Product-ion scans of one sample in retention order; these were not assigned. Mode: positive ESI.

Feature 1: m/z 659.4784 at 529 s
115.077 17
117.093 65
157.106 14
157.124 16
175.136 51
186.129 15
233.178 22
255.160 15
305.163 29
313.205 26
331.216 24
371.254 12
389.258 56
390.263 10
447.302 71
448.306 20
505.347 53
506.348 20
561.374 11
563.389 30
564.391 15
621.432 43
622.436 12
626.421 15
626.928 14
656.478 16
657.500 100
659.477 27

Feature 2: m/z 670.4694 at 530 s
117.092 1
175.136 1
389.256 1
407.210 1
447.301 1
505.346 1
563.391 1
670.470 100

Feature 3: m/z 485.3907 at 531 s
147.119 5
165.092 11
187.155 5
397.383 5
437.424 6
445.321 6
447.338 8
482.353 6
482.395 6
482.445 20
483.351 28
483.440 14
485.391 100

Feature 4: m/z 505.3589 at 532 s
420.825 3
461.336 10
462.342 4
463.322 3
463.364 4
485.381 3
492.419 3
502.357 10
502.467 3
502.862 6
503.371 12
505.360 100

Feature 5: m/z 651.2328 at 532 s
337.110 100
338.115 20
339.117 3
585.429 7
586.428 2
607.406 1
648.437 35
648.510 3
648.789 1
648.847 1
648.938 28
649.445 17

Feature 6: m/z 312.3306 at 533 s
88.078 11
105.034 17
149.062 34
310.320 5
312.332 100

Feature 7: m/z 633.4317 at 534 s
101.063 2
158.965 2
226.953 3
233.079 1
335.225 1
337.245 1
447.330 1
608.050 1
608.399 1
608.732 2
630.431 9
630.925 2
631.434 21
633.433 100

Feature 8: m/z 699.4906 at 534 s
117.092 1
175.137 1
184.076 3
226.952 2
233.180 1
261.117 3
306.289 2
337.112 1
349.189 4
389.254 1
459.333 15
460.335 3
505.346 1
652.754 1
669.459 2
670.466 2
696.111 1
696.379 1
696.440 5
696.597 1
696.778 2
696.975 2
697.116 1
697.475 8
697.536 3
697.928 1
697.980 4
699.490 100

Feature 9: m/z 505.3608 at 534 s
158.967 2
237.040 2
460.334 2
461.337 10
462.334 3
463.366 3
502.352 7
502.476 2
502.858 4
503.324 5
503.366 8
505.358 100

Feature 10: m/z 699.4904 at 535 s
117.092 1
148.006 1
158.964 1
184.077 3
229.036 1
261.114 2
262.120 1
306.283 2
311.300 1
312.306 1
349.190 3
447.301 1
459.331 8
460.332 2
461.335 1
670.470 1
679.483 1
696.114 1
696.457 2
696.595 1
696.777 1
696.969 1
697.118 1
697.473 4
697.544 1
697.768 1
697.972 2
699.490 100

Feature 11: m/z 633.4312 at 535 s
101.061 4
158.968 2
226.956 4
233.082 2
261.116 2
333.214 1
335.219 2
337.107 2
608.052 2
608.389 2
608.722 4
630.429 7
630.932 3
631.434 25
633.432 100

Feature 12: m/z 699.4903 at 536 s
175.136 1
184.076 1
306.285 1
349.191 1
447.299 1
696.462 1
696.967 1
697.482 1
697.973 1
699.490 100

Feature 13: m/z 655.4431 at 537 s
87.046 1
115.077 1
305.163 5
311.302 2
337.111 15
338.114 18
339.115 4
417.251 1
505.332 1
563.377 1
585.422 2
608.061 1
619.438 1
632.444 5
632.941 3
637.752 1
652.080 4
652.419 9
652.523 2
652.700 1
652.760 5
652.942 2
653.089 3
653.446 11
653.608 1
653.750 1
655.444 100

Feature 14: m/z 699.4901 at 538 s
117.092 1
175.134 1
349.189 1
389.258 1
447.301 1
505.343 1
563.388 1
621.427 1
679.476 1
696.476 1
697.477 1
697.975 1
699.491 100

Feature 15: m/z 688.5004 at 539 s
99.082 10
117.093 53
157.107 17
157.125 15
175.136 45
186.128 14
209.083 15
233.179 19
255.160 10
313.205 23
331.217 19
371.245 16
389.258 38
390.264 10
447.301 63
448.300 10
487.342 9
503.338 13
505.346 35
563.386 40
564.390 13
619.416 10
621.427 21
679.472 24
685.473 34
686.467 100
686.967 87
688.510 25

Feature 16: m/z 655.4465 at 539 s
87.046 1
211.097 1
261.170 1
266.286 1
305.160 5
306.165 1
311.302 2
329.248 1
337.110 7
338.113 9
339.121 2
505.341 1
603.419 1
621.427 1
632.445 4
632.946 3
633.442 2
633.941 1
651.404 1
652.081 3
652.458 12
652.591 2
652.760 2
652.938 3
653.359 1
653.456 12
653.873 1
655.446 100

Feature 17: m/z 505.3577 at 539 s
95.087 4
204.048 5
237.037 6
386.383 5
488.430 4
502.358 10
502.464 7
502.868 5
503.371 24
503.472 7
505.359 100

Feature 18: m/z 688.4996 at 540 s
99.081 9
115.076 12
117.093 46
157.125 13
175.136 36
186.127 17
233.179 22
255.159 9
313.203 17
331.216 19
371.246 9
389.259 49
390.261 12
429.288 9
447.301 52
448.300 9
503.332 9
505.346 59
506.352 11
563.388 33
564.392 11
621.429 36
622.439 8
679.472 18
680.473 9
685.488 18
686.463 100
686.965 81

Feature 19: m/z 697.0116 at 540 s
117.092 21
157.107 8
175.136 14
186.128 12
211.095 6
233.179 11
313.205 7
331.216 8
389.257 15
390.260 6
437.222 7
447.301 17
505.351 19
506.354 7
563.386 11
621.431 11
679.476 9
693.469 100
694.468 71
694.565 7
695.477 35

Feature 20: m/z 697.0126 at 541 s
87.046 5
117.093 20
157.107 10
175.136 11
186.125 9
211.097 8
233.174 6
313.206 6
331.218 5
349.190 4
389.258 19
390.260 4
437.222 13
438.225 5
445.283 5
447.298 19
448.301 5
505.351 27
506.354 12
563.382 11
621.428 11
622.438 5
679.474 12
680.476 4
693.467 100
694.470 82
695.476 37

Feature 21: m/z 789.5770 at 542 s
357.285 1
397.279 2
398.282 1
415.286 2
416.296 1
437.244 1
785.584 1
786.522 1
786.582 1
787.566 2
789.578 100

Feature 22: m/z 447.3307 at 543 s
165.093 6
179.072 4
187.041 2
259.040 5
287.110 2
315.100 5
341.240 2
389.174 6
431.445 2
444.307 2
444.345 9
445.176 2
445.241 15
445.351 4
447.331 100

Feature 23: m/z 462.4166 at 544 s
459.324 4
460.335 2
460.415 6
462.418 100

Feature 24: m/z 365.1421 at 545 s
90.977 14
158.966 12
243.102 9
362.345 9
363.378 5
365.142 100

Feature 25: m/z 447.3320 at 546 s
179.069 4
187.036 3
191.113 3
259.041 6
315.101 3
333.109 8
371.171 3
389.181 7
444.286 4
444.343 12
445.243 13
445.344 6
447.332 100

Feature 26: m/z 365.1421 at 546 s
81.072 3
90.978 8
105.035 3
158.968 5
243.104 7
362.348 12
363.348 9
365.141 100

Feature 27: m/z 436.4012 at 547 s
121.100 1
149.133 1
434.383 2
436.401 100

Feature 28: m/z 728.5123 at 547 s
117.091 1
157.107 1
175.136 1
365.144 2
389.257 1
447.297 1
505.332 1
563.388 1
599.444 2
623.333 1
698.978 1
699.995 1
724.476 1
724.837 1
724.980 12
725.184 1
725.292 1
725.509 33
725.693 1
725.846 34
725.988 4
726.181 23
726.416 1
726.514 14
726.847 4
726.954 1
726.999 1
728.512 100

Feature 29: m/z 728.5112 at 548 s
117.094 1
233.177 1
365.141 1
389.256 1
447.297 1
505.338 1
563.391 1
599.439 1
600.451 1
621.431 1
724.488 1
724.862 1
724.984 10
725.509 20
725.847 26
725.984 2
726.179 17
726.516 9
726.845 3
726.989 1
728.513 100

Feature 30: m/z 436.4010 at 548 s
137.134 1
149.100 2
159.120 1
434.383 2
436.402 100

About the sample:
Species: Homo sapiens
Acquired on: impact
Sample: material: Urine; method: C18 RP-UHPLC, positive mode, Bruker Maxis Impact
Project: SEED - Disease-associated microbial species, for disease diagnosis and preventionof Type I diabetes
